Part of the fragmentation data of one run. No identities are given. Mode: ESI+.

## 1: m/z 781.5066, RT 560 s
top [>60%]:
579.3516	781.5076
high [25-60%]:
307.1753
mid [5-25%]:
131.0699	133.0885	175.0951	219.1223	221.1361	263.1475	301.0868	315.1018	325.1919	373.1112	374.1133	385.1862	457.1947	468.2468	469.2018	495.2918	496.2966	546.4680	567.3222	580.3547	667.4006	707.4387	777.5707	778.5744	779.4882

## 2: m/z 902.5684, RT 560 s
top [>60%]:
902.5693
high [25-60%]:
233.1539	898.6100
mid [5-25%]:
234.1576	235.1571	277.1749	278.1803	897.6666	898.5435	899.6371	899.7319

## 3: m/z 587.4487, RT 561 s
top [>60%]:
587.4487
low [<5%]:
141.0498	397.2960	485.1899	585.4585	585.5591

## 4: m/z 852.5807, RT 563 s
top [>60%]:
233.1537
high [25-60%]:
277.1794	852.5824
mid [5-25%]:
234.1570	278.1838

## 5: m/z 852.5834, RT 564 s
top [>60%]:
233.1540
mid [5-25%]:
234.1566	277.1791	852.5822
low [<5%]:
278.1820

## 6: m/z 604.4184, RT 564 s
top [>60%]:
604.4167
low [<5%]:
201.1727	257.1796	266.1699	282.1687	285.1488	331.2261	538.4480	588.4958	601.4613	602.4705

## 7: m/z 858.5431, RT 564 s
top [>60%]:
858.5381
mid [5-25%]:
173.1195	216.1415	233.1521	234.1569	279.1825	475.3241	643.4901	644.5051	661.5032	854.5203	854.5940	855.5866	856.5378	856.5886

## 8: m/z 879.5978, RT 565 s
top [>60%]:
216.1426
mid [5-25%]:
217.1453	218.1385	879.6002

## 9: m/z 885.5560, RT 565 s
top [>60%]:
885.5530
high [25-60%]:
216.1429	218.1391
mid [5-25%]:
217.1463	219.1407	669.4164	695.4342	696.4390	881.5945	882.5985
low [<5%]:
101.0617	173.1260	670.4354	671.4323	883.5477	883.5920

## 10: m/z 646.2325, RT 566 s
top [>60%]:
643.2329	644.2352
high [25-60%]:
625.2199	646.2325
mid [5-25%]:
247.0889	535.1722	547.2318	549.1992	565.1960	567.1963	577.1800	583.2105	584.2111	593.1970	594.1990	626.2266	627.2216	628.2166	643.3171	643.3706	644.0006
low [<5%]:
200.1672	206.1006	548.2088	555.2083	585.2241	586.2253	644.4990

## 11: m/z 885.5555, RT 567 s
top [>60%]:
885.5549
high [25-60%]:
216.1414	217.1436
mid [5-25%]:
160.0751	161.0794	218.1386	219.1434	669.4153	670.4208	695.4300	696.4379	697.4260	881.5982	882.5763
low [<5%]:
117.0920	220.1353

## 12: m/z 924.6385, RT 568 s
top [>60%]:
219.1747	924.6451
high [25-60%]:
249.1502	305.2084
mid [5-25%]:
121.0628	131.0681	147.0803	163.1132	165.0898	175.0764	176.0738	193.0883	209.1146	216.1418	219.1010	220.1770	231.1362	233.1910	250.1517	259.1705	277.2155	278.2167	281.1366	306.2183	851.5522	922.0041	923.0054
low [<5%]:
149.0634

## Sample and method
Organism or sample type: Cyanobacteria
MS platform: maXis
Study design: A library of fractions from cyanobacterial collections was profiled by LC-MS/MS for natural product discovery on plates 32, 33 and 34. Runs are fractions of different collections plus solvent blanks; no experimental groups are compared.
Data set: Cyanobacteria Plate 32 33 34
